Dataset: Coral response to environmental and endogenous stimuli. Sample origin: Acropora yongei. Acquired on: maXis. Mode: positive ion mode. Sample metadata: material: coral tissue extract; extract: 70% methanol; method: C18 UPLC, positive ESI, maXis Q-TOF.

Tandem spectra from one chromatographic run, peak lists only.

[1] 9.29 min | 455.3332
117.072,0.395
147.123,0.252
158.968,0.204
172.119,0.234
189.013,0.365
221.106,0.467
226.130,0.401
251.024,0.281
265.170,0.264
301.139,0.293
355.302,0.347
394.307,0.168
406.404,0.222
413.270,0.246
413.295,0.281
414.261,0.222
414.294,0.281
424.163,0.323
438.334,0.234
452.526,0.473
453.238,0.186
453.521,1.000

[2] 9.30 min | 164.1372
93.069,0.097
107.075,0.142
119.068,0.108
120.081,0.204
121.086,0.055
125.086,0.132
132.079,0.050
134.095,1.000
135.103,0.709
136.106,0.132
146.096,0.057
147.103,0.077
148.113,0.390
149.118,0.235
150.117,0.112
162.132,0.077

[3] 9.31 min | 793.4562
184.072,1.000
185.069,0.153
218.063,0.135
226.949,0.175
238.917,0.180
269.195,0.138
278.076,0.163
377.304,0.202
393.296,0.473
393.739,0.143
394.317,0.143
413.205,0.145
420.323,0.170
455.346,0.138
508.572,0.195
515.281,0.145
520.290,0.177
688.469,0.135
707.518,0.148
733.393,0.155
774.554,0.241
775.565,0.180

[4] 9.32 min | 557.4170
133.108,0.590
148.956,0.686
158.963,0.530
198.952,0.458
200.950,0.602
216.923,1.000
226.954,0.361
237.081,0.554
270.273,0.506
280.081,0.458
285.103,0.674
401.310,0.530
443.303,0.410
487.363,0.446
510.491,0.458
540.271,0.458
544.999,0.615
550.257,0.349
554.377,0.602
554.561,0.470
554.885,0.674
555.420,0.699

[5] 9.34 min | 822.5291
146.990,0.116
184.072,1.000
224.099,0.172
226.950,0.115
362.920,0.109
453.519,0.136
486.334,0.122
594.367,0.109
651.419,0.112
653.447,0.155
657.479,0.144
693.478,0.124
733.433,0.138
734.481,0.171
735.473,0.229
736.468,0.141
745.486,0.122
746.488,0.141
763.493,0.153
764.503,0.143
819.500,0.129
820.515,0.124

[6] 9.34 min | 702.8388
147.118,0.150
148.061,0.142
151.135,0.142
158.964,0.197
199.933,0.150
200.956,0.163
224.082,0.144
226.951,1.000
228.961,0.147
265.978,0.147
294.937,0.249
297.047,0.168
301.210,0.142
322.210,0.147
341.216,0.142
362.929,0.294
382.222,0.152
478.223,0.150
481.331,0.144
583.325,0.131
592.842,0.142
603.448,0.171

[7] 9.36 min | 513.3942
94.070,0.819
133.115,0.472
135.000,0.569
158.962,0.736
175.962,0.791
200.961,0.778
205.081,0.722
213.145,0.528
215.108,1.000
223.132,0.694
226.945,0.569
242.933,1.000
257.213,0.778
264.908,0.486
336.274,0.708
379.173,0.528
467.232,0.542
482.257,0.569
511.272,0.667
511.317,0.528
511.394,0.597
511.574,0.722

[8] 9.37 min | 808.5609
161.093,0.471
168.080,0.471
184.073,0.740
226.955,0.675
336.921,0.626
362.935,0.463
369.206,0.479
387.167,0.455
393.318,0.488
404.909,0.959
405.911,0.504
472.907,0.504
534.204,0.553
578.370,0.471
630.860,0.471
736.537,1.000
737.537,0.618
737.588,0.455
738.534,0.471
747.465,0.626
749.481,0.772
806.571,0.861

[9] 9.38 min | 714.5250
136.112,0.094
158.967,0.092
226.961,0.098
245.226,0.198
250.246,0.101
262.253,1.000
263.256,0.326
272.257,0.109
273.251,0.099
280.266,0.209
314.257,0.099
337.297,0.109
348.284,0.123
504.474,0.216
505.493,0.091
516.476,0.578
517.482,0.208
518.484,0.163
519.491,0.136
534.485,0.362
644.493,0.099
696.544,0.121

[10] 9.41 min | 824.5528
184.072,1.000
219.021,0.124
226.946,0.260
318.110,0.126
339.104,0.122
369.324,0.134
452.521,0.124
487.366,0.140
559.354,0.156
573.392,0.185
593.370,0.126
625.446,0.164
639.507,0.215
654.441,0.158
655.430,0.148
693.485,0.280
734.474,0.158
735.486,0.132
737.538,0.160
747.470,0.140
763.494,0.154
790.564,0.174

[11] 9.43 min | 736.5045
158.962,0.446
178.093,0.512
184.074,0.711
213.132,0.512
218.053,0.422
226.948,1.000
226.974,0.702
242.947,0.430
280.275,0.446
337.159,0.422
349.274,0.512
393.292,0.430
394.297,0.446
412.341,0.430
421.896,0.446
477.332,0.479
528.320,0.471
537.402,0.454
575.426,0.488
669.345,0.438
733.511,0.636
733.980,0.628

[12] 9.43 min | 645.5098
138.036,0.069
158.964,0.069
198.965,0.076
226.944,0.078
262.253,0.195
263.245,0.103
264.267,0.394
265.268,0.092
280.262,0.176
281.261,0.090
500.474,0.191
502.493,0.511
503.499,0.128
504.503,0.072
505.505,0.071
508.339,0.077
518.489,0.187
519.481,0.104
520.502,1.000
521.508,0.517
547.442,0.099
643.460,0.089

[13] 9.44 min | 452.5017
129.989,0.924
139.106,0.849
151.070,1.000
184.065,0.713
214.243,0.303
215.258,0.788
226.239,0.470
228.270,0.682
229.158,0.318
266.015,0.819
270.304,0.652
281.219,0.394
301.144,0.652
319.150,0.879
347.213,0.728
391.342,0.652
410.427,0.682
428.281,0.864
450.269,0.728

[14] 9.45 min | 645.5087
97.102,0.086
109.101,0.080
126.032,0.078
149.129,0.085
226.945,0.126
230.040,0.117
243.941,0.114
264.267,0.646
265.272,0.110
280.258,0.207
281.268,0.081
446.419,0.084
501.474,0.084
502.494,0.687
503.500,0.390
504.510,0.110
508.335,0.158
518.491,0.154
520.406,0.098
520.506,1.000
521.512,0.619
522.508,0.092

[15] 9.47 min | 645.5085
132.993,0.088
262.249,0.103
264.268,0.512
265.273,0.069
280.263,0.168
281.269,0.075
374.194,0.082
403.332,0.077
500.482,0.162
502.495,0.543
503.499,0.349
504.501,0.119
505.358,0.080
518.497,0.116
520.509,1.000
521.508,0.481
522.510,0.127
533.242,0.080
611.422,0.070
627.522,0.090
642.934,0.094
643.426,0.104

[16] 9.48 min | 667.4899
130.003,0.238
148.012,0.680
158.966,0.301
175.071,0.169
190.048,0.134
201.037,0.137
201.175,0.156
226.947,0.284
333.204,0.208
374.263,0.175
399.286,0.145
484.313,0.169
497.368,0.139
527.376,0.153
531.365,0.161
535.161,0.202
542.493,1.000
543.490,0.396
543.610,0.148
560.497,0.634
601.387,0.167
665.510,0.265

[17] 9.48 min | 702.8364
137.063,0.126
158.969,0.118
184.077,0.141
198.966,0.183
200.953,0.146
211.254,0.118
226.951,1.000
226.989,0.176
227.955,0.143
280.910,0.138
293.115,0.158
294.937,0.294
323.178,0.146
362.933,0.178
403.328,0.133
421.290,0.121
432.172,0.126
452.513,0.128
492.388,0.146
566.594,0.133
584.396,0.136
632.395,0.153

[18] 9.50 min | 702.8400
136.093,0.114
158.964,0.369
162.944,0.093
166.053,0.102
176.974,0.091
226.951,1.000
227.955,0.110
242.938,0.080
285.236,0.080
294.932,0.135
318.138,0.085
340.667,0.106
362.927,0.557
430.918,0.087
435.072,0.080
441.341,0.104
518.895,0.087
548.473,0.110
563.437,0.091
605.559,0.108
633.435,0.091
699.517,0.136

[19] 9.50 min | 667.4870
127.077,0.249
147.038,0.314
148.012,1.000
149.057,0.249
184.071,0.253
226.951,0.257
295.186,0.253
310.941,0.286
317.131,0.290
383.115,0.265
385.241,0.245
387.095,0.237
394.875,0.241
527.425,0.229
534.308,0.224
540.474,0.286
542.493,0.837
543.487,0.233
560.499,0.828
561.494,0.355
562.495,0.233
575.448,0.237

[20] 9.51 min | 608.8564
135.003,0.114
158.958,0.097
181.040,0.099
189.009,0.125
192.075,0.108
200.950,1.000
201.948,0.118
205.081,0.103
221.967,0.148
225.113,0.133
226.949,0.172
266.963,0.110
289.182,0.116
329.183,0.140
336.924,0.258
357.216,0.118
378.912,0.118
404.906,0.099
409.280,0.105
448.326,0.116
473.372,0.105
541.411,0.138

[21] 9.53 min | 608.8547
125.052,0.105
146.980,0.107
148.987,0.125
163.109,0.123
169.098,0.125
184.075,0.132
200.950,1.000
222.151,0.114
226.950,0.235
251.125,0.130
265.150,0.112
268.935,0.128
279.074,0.125
310.934,0.116
336.929,0.225
424.181,0.125
435.312,0.105
475.340,0.155
492.854,0.125
509.395,0.128
549.326,0.130
606.467,0.162

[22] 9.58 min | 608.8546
124.941,0.124
129.987,0.131
135.004,0.120
135.076,0.109
158.962,0.146
172.095,0.103
184.132,0.118
200.949,1.000
201.949,0.103
211.089,0.116
226.949,0.199
242.941,0.109
268.929,0.137
277.127,0.126
336.925,0.362
346.162,0.113
438.503,0.103
439.316,0.105
515.876,0.107
545.443,0.122
606.421,0.148
607.279,0.150

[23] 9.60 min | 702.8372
158.967,0.191
179.067,0.092
207.104,0.084
216.932,0.082
226.950,1.000
239.963,0.085
279.132,0.117
288.164,0.098
294.942,0.148
344.236,0.103
362.921,0.161
399.158,0.085
430.919,0.156
431.956,0.082
434.313,0.082
456.360,0.117
473.366,0.098
549.415,0.085
585.411,0.093
617.415,0.088
685.499,0.092
700.548,0.143

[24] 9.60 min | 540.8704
136.114,0.106
147.079,0.124
158.964,0.129
161.163,0.092
200.952,1.000
201.220,0.109
226.951,0.111
252.880,0.104
259.073,0.139
265.964,0.106
312.333,0.153
313.069,0.111
372.179,0.094
379.184,0.129
381.353,0.141
471.319,0.129
475.341,0.119
497.252,0.126
499.386,0.163
511.820,0.144
537.611,0.092
538.394,0.198

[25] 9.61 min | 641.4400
145.107,0.421
150.124,0.474
210.945,0.429
216.939,0.429
226.950,0.429
226.966,0.451
232.100,0.504
243.939,0.504
256.259,0.436
280.267,0.459
289.152,0.459
293.139,0.414
371.167,0.519
439.347,0.557
485.347,0.451
500.483,0.872
502.526,0.436
518.500,0.835
519.336,0.429
520.513,0.466
639.443,1.000
639.487,0.586

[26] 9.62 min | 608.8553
108.050,0.124
132.961,0.134
184.885,0.119
197.979,0.148
200.951,1.000
226.950,0.224
267.020,0.175
283.260,0.144
291.162,0.161
336.926,0.341
404.324,0.122
433.319,0.131
457.320,0.139
470.335,0.134
472.893,0.117
499.332,0.146
537.774,0.131
543.473,0.117
569.069,0.141
573.841,0.148
605.448,0.122
606.600,0.170

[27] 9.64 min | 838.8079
107.086,0.146
158.963,0.164
161.014,0.166
184.076,0.199
200.949,0.222
226.949,0.390
227.957,0.136
362.925,0.383
378.308,0.151
430.908,1.000
441.283,0.136
443.280,0.194
466.525,0.338
467.531,0.199
498.901,0.343
500.350,0.144
507.381,0.146
518.396,0.144
520.260,0.154
768.598,0.388
769.684,0.136
779.483,0.146

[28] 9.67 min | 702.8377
144.015,0.085
146.984,0.164
158.959,0.083
185.050,0.108
219.025,0.107
226.950,1.000
227.955,0.309
294.940,0.140
362.929,0.228
409.354,0.081
422.246,0.086
447.384,0.083
466.530,0.083
495.439,0.156
498.904,0.096
517.424,0.201
518.411,0.083
591.412,0.107
641.421,0.102
643.434,0.094
699.424,0.094
700.475,0.129

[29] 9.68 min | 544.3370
187.108,0.449
197.034,0.339
200.949,1.000
203.066,0.322
221.100,0.381
298.915,0.474
336.921,0.441
337.929,0.364
339.039,0.449
362.863,0.254
364.229,0.627
379.921,0.322
388.851,0.517
407.247,0.305
421.241,0.331
456.833,0.373
487.367,0.347
502.357,0.373
528.415,0.347
540.742,0.254
542.242,0.331
542.488,0.695

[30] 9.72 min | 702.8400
146.982,0.184
158.965,0.627
193.100,0.120
226.953,1.000
227.961,0.130
236.214,0.127
294.945,0.321
320.871,0.120
362.924,0.427
430.910,0.193
432.927,0.137
433.103,0.151
466.540,0.156
495.443,0.276
517.413,0.281
518.427,0.139
538.444,0.160
599.869,0.158
618.415,0.127
641.417,0.189
699.506,0.184
700.480,0.226

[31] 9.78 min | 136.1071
91.052,0.044
92.046,0.041
94.062,0.054
95.078,0.054
104.052,0.054
105.056,0.042
106.064,0.348
107.069,0.052
117.053,0.053
117.069,0.056
119.079,0.055
120.081,0.586
121.088,1.000
122.091,0.143
134.098,0.099

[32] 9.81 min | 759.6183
107.971,0.139
184.077,0.191
191.104,0.141
200.949,0.209
211.049,0.136
265.958,0.173
336.927,0.312
337.930,0.188
352.895,0.275
364.925,0.144
391.315,1.000
392.316,0.487
393.293,0.191
403.305,0.154
420.888,0.144
430.918,0.241
435.318,0.139
444.955,0.154
481.235,0.136
489.916,0.167
540.881,0.191
757.555,0.167

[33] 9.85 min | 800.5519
104.110,0.112
124.999,0.087
138.090,0.072
158.959,0.102
184.071,1.000
196.068,0.087
206.053,0.077
226.950,0.232
362.926,0.131
416.909,0.091
417.263,0.079
448.381,0.099
499.113,0.077
508.180,0.073
519.286,0.080
572.382,0.081
592.399,0.079
601.544,0.076
660.362,0.080
723.482,0.080
741.520,0.123
785.590,0.076

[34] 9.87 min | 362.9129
90.977,0.778
91.001,0.528
152.069,0.333
158.962,1.000
159.962,0.537
226.951,0.463
230.049,0.259
240.069,0.546
266.199,0.472
347.123,0.472
358.381,0.157
361.243,0.500

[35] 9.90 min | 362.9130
90.979,0.232
112.093,0.131
158.964,1.000
159.064,0.052
160.072,0.058
227.008,0.135
227.951,0.113
230.074,0.168
303.185,0.083
329.179,0.180
344.242,0.183
361.242,0.180

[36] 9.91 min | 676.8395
125.062,0.134
134.998,0.131
166.072,0.207
184.074,0.251
200.952,1.000
202.962,0.141
217.127,0.134
226.951,0.333
227.957,0.134
242.930,0.139
268.961,0.202
270.984,0.236
284.905,0.136
289.147,0.154
336.931,0.338
339.931,0.154
430.917,0.212
438.194,0.154
472.900,0.157
477.807,0.139
606.916,0.178
617.468,0.139

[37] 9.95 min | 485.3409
120.972,0.360
129.992,0.340
139.056,0.484
158.960,0.301
172.067,0.327
173.052,0.320
195.929,0.281
200.944,0.320
201.956,0.346
232.146,0.346
297.122,0.333
355.081,0.379
417.264,0.281
425.254,0.294
442.299,0.366
444.292,0.294
455.347,1.000
456.349,0.287
472.357,0.366
482.266,0.262
482.561,0.516
483.394,0.287

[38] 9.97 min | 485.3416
116.054,0.195
129.985,0.389
158.958,0.407
172.116,0.426
200.947,0.148
226.954,0.435
265.958,0.324
289.094,0.426
342.215,0.639
359.221,0.296
422.712,0.611
441.296,0.435
447.316,0.417
455.344,1.000
456.343,0.333
461.895,0.157
478.888,0.380
482.545,0.407
483.345,0.231
483.549,0.287

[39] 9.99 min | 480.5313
111.043,0.826
158.960,0.826
192.072,1.000
192.920,0.536
210.968,0.942
218.915,0.594
231.936,0.609
237.147,0.869
242.275,0.638
252.883,0.391
256.294,0.579
257.295,0.753
273.175,0.464
303.158,0.521
343.125,0.449
438.245,0.464
459.093,0.507
463.350,0.768
476.226,0.724
476.465,0.493
478.408,0.739
478.518,0.797

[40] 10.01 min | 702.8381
121.107,0.070
146.985,0.093
151.103,0.070
158.960,0.174
192.028,0.092
200.958,0.084
226.951,1.000
227.951,0.070
230.927,0.072
272.117,0.068
277.110,0.089
294.938,0.122
341.310,0.066
362.922,0.461
363.928,0.084
430.915,0.199
431.922,0.077
461.364,0.074
463.089,0.084
555.467,0.072
635.455,0.092
636.439,0.070

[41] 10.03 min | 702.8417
112.138,0.060
158.998,0.124
175.154,0.063
208.044,0.053
216.968,0.048
226.999,1.000
229.017,0.126
253.189,0.052
295.004,0.174
319.296,0.055
323.281,0.049
363.004,0.197
363.940,0.060
431.011,0.048
433.476,0.057
435.367,0.048
441.824,0.044
517.527,0.074
543.589,0.048
637.142,0.050
646.638,0.060
700.604,0.050

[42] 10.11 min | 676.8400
158.964,0.203
200.953,0.525
226.950,0.498
239.961,0.216
265.960,0.219
268.950,0.219
294.955,0.186
303.153,0.213
336.927,0.957
393.297,0.199
404.916,1.000
404.982,0.183
446.884,0.199
469.374,0.169
470.362,0.169
472.901,0.482
522.171,0.189
545.529,0.169
547.437,0.169
634.862,0.166
650.867,0.239
674.510,0.209

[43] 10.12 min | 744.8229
104.117,0.188
109.102,0.174
184.074,0.739
200.953,1.000
226.952,0.413
242.933,0.214
252.891,0.157
262.253,0.261
265.957,0.216
268.939,0.289
300.280,0.160
336.837,0.169
336.925,0.551
362.933,0.169
367.923,0.160
404.911,0.441
469.357,0.146
469.387,0.146
473.812,0.149
480.568,0.214
482.993,0.143
545.521,0.155

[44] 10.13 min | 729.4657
107.012,0.544
123.115,0.683
158.960,0.753
179.068,0.564
223.132,0.554
226.952,1.000
240.103,0.505
250.041,0.505
265.967,0.584
310.929,0.693
326.892,0.554
352.931,0.624
367.335,0.515
368.863,0.525
485.326,0.525
485.910,0.495
502.321,0.495
558.895,0.515
687.444,0.663
701.475,0.495
726.612,0.515
727.441,0.515

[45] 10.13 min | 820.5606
184.089,0.419
206.063,0.267
226.948,1.000
253.103,0.351
255.101,0.267
295.146,0.377
357.150,0.293
375.289,0.267
377.306,0.628
379.902,0.283
442.251,0.314
448.914,0.267
463.909,0.330
487.336,0.335
491.223,0.335
513.345,0.283
566.893,0.513
614.369,0.319
658.418,0.304
730.889,0.272
817.539,0.335
817.576,0.298

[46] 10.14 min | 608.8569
200.952,0.942
201.956,0.144
226.951,0.291
255.127,0.187
265.961,0.144
267.961,0.144
268.946,0.182
281.989,0.144
336.927,1.000
346.100,0.150
353.197,0.138
358.065,0.199
378.906,0.153
404.911,0.257
434.397,0.173
447.397,0.202
447.903,0.147
472.897,0.254
477.380,0.144
495.060,0.144
498.866,0.135
577.830,0.138

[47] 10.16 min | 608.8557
150.126,0.151
158.966,0.133
173.088,0.106
197.975,0.138
199.190,0.113
200.951,1.000
226.949,0.151
265.958,0.302
266.975,0.153
336.926,0.779
336.989,0.122
362.951,0.108
404.915,0.309
405.913,0.181
408.307,0.133
498.908,0.115
516.459,0.147
517.432,0.120
518.877,0.167
567.407,0.115
588.395,0.124
590.429,0.111

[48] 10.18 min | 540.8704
129.989,0.179
130.990,0.133
142.955,0.139
158.957,0.123
166.207,0.141
185.993,0.133
200.951,1.000
202.986,0.120
226.951,0.147
233.077,0.125
241.112,0.133
273.097,0.149
285.142,0.157
285.179,0.136
326.216,0.144
336.913,0.152
347.186,0.125
366.900,0.155
451.261,0.157
479.534,0.139
537.603,0.139
538.596,0.147

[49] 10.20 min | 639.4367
198.103,0.346
199.072,0.260
215.106,0.292
239.107,0.845
240.104,0.273
245.115,0.506
267.133,0.354
273.148,0.268
285.148,0.570
360.302,0.243
361.275,0.226
399.330,0.231
401.303,0.963
402.310,0.226
403.315,0.231
429.344,0.233
430.343,0.430
441.332,1.000
442.339,0.324
457.316,0.265
593.420,0.567
594.417,0.314

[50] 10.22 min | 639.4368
158.965,0.268
198.103,0.229
199.074,0.560
200.074,0.249
211.096,0.247
226.954,0.252
239.104,0.599
285.145,0.347
361.268,0.231
401.309,1.000
402.313,0.202
403.311,0.190
441.336,0.422
442.339,0.283
495.383,0.204
535.377,0.243
551.412,0.190
553.387,0.401
575.403,0.329
593.420,0.349
594.423,0.308
637.488,0.277

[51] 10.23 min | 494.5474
135.005,0.538
151.079,0.580
158.963,0.774
196.005,0.378
200.953,0.420
216.116,0.404
226.950,0.790
242.285,0.891
261.135,0.454
265.109,0.395
267.122,0.530
270.323,0.404
284.113,0.370
319.252,0.387
332.305,0.361
421.206,0.639
425.275,0.370
455.215,0.361
475.326,0.412
492.355,0.420
492.420,0.429
492.543,1.000

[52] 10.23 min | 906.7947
123.945,0.173
164.049,0.201
182.154,0.195
215.172,0.241
226.953,0.746
236.172,0.180
244.932,0.173
336.922,0.177
362.928,0.690
363.931,0.316
430.913,1.000
481.551,0.180
498.765,0.223
498.900,0.579
499.903,0.173
566.901,0.591
567.036,0.180
567.894,0.211
607.391,0.248
634.898,0.303
903.580,0.201
903.634,0.198

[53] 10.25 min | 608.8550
158.963,0.107
200.950,1.000
201.957,0.087
226.949,0.226
227.956,0.084
242.936,0.114
243.934,0.096
265.965,0.096
268.938,0.084
297.185,0.082
301.217,0.093
301.894,0.085
307.117,0.105
321.176,0.089
336.928,0.139
345.739,0.098
355.056,0.100
356.223,0.091
465.365,0.101
531.468,0.100
605.465,0.141
605.572,0.103

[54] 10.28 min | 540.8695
123.039,0.116
129.989,0.123
132.985,0.086
135.003,0.136
136.001,0.092
158.046,0.149
158.967,0.083
200.949,1.000
201.168,0.081
203.958,0.101
209.192,0.123
221.966,0.110
226.942,0.308
252.878,0.108
253.188,0.138
333.208,0.108
336.920,0.169
434.890,0.116
441.258,0.090
452.478,0.099
469.354,0.099
499.353,0.086

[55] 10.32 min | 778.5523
158.964,0.210
184.073,0.402
200.954,0.406
202.949,0.203
226.954,1.000
244.941,0.189
265.958,0.210
339.164,0.168
340.158,0.231
363.922,0.175
422.881,0.178
430.921,0.189
439.931,0.224
447.901,0.252
455.380,0.206
475.346,0.185
477.301,0.227
710.390,0.196
718.870,0.178
760.615,0.178
775.482,0.196
775.597,0.185

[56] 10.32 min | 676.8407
167.109,0.158
200.949,0.288
226.949,0.459
227.959,0.184
268.956,0.174
284.907,0.196
311.009,0.177
336.926,1.000
339.930,0.155
401.927,0.161
404.914,0.696
406.934,0.203
465.355,0.149
469.919,0.272
472.898,0.222
518.861,0.180
557.329,0.161
576.371,0.142
595.175,0.149
623.484,0.174
673.418,0.161
674.449,0.203

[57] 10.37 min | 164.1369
105.061,0.046
115.055,0.064
118.048,0.060
119.073,0.077
120.081,0.314
121.087,0.093
134.096,0.654
134.940,0.056
135.103,1.000
136.108,0.118
146.086,0.042
148.114,0.062
149.122,0.271
150.129,0.041

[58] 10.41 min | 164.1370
62.976,0.049
67.970,0.054
106.065,0.189
108.083,0.078
118.069,0.061
120.080,0.243
121.087,0.123
122.079,0.060
122.095,0.069
134.053,0.076
134.095,0.793
134.838,0.061
135.105,1.000
135.131,0.120
136.108,0.177
146.097,0.064
148.113,0.222
148.184,0.073
149.120,0.274
150.120,0.088
151.130,0.066
162.124,0.085

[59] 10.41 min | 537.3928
129.991,1.000
135.002,0.275
158.962,0.281
159.963,0.438
161.998,0.331
162.944,0.294
197.973,0.481
200.950,0.619
231.091,0.312
242.932,0.231
263.122,0.275
264.247,0.238
265.964,0.606
268.939,0.344
272.249,0.281
273.113,0.319
347.267,0.325
389.295,0.306
401.133,0.250
402.948,0.231
464.830,0.287
535.322,0.275

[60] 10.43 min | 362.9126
90.978,0.186
104.967,0.086
123.070,0.167
129.989,0.186
158.965,1.000
159.970,0.272
184.887,0.172
226.947,0.376
230.063,0.263
230.181,0.167
232.053,0.213
240.049,0.222
240.071,0.303
277.176,0.167
307.148,0.177
346.180,0.145

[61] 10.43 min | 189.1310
105.071,0.191
133.077,0.217
134.095,0.298
135.099,0.278
135.995,0.058
146.076,0.123
148.109,0.223
149.118,1.000
150.120,0.249
157.078,0.168
159.091,0.142
160.112,0.152
162.116,0.188
173.119,0.152
174.125,0.227
175.120,0.146

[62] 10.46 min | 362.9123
90.975,0.284
158.960,1.000
159.967,0.157
160.862,0.195
176.067,0.068
205.132,0.216
220.056,0.157
226.951,0.411
229.737,0.131
230.057,0.186
232.058,0.390
234.818,0.131
240.049,0.195
241.049,0.220
246.228,0.297
314.732,0.131
340.064,0.220
344.224,0.258
351.122,0.110
359.431,0.114

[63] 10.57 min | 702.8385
150.126,0.071
158.960,0.135
221.106,0.071
226.952,0.734
227.948,0.069
264.292,0.097
294.937,0.325
343.214,0.080
362.927,0.782
369.210,0.069
393.232,0.081
430.913,1.000
431.926,0.076
432.913,0.111
473.386,0.075
498.906,0.244
499.894,0.069
566.893,0.069
633.577,0.084
635.873,0.085
636.488,0.083
699.593,0.083
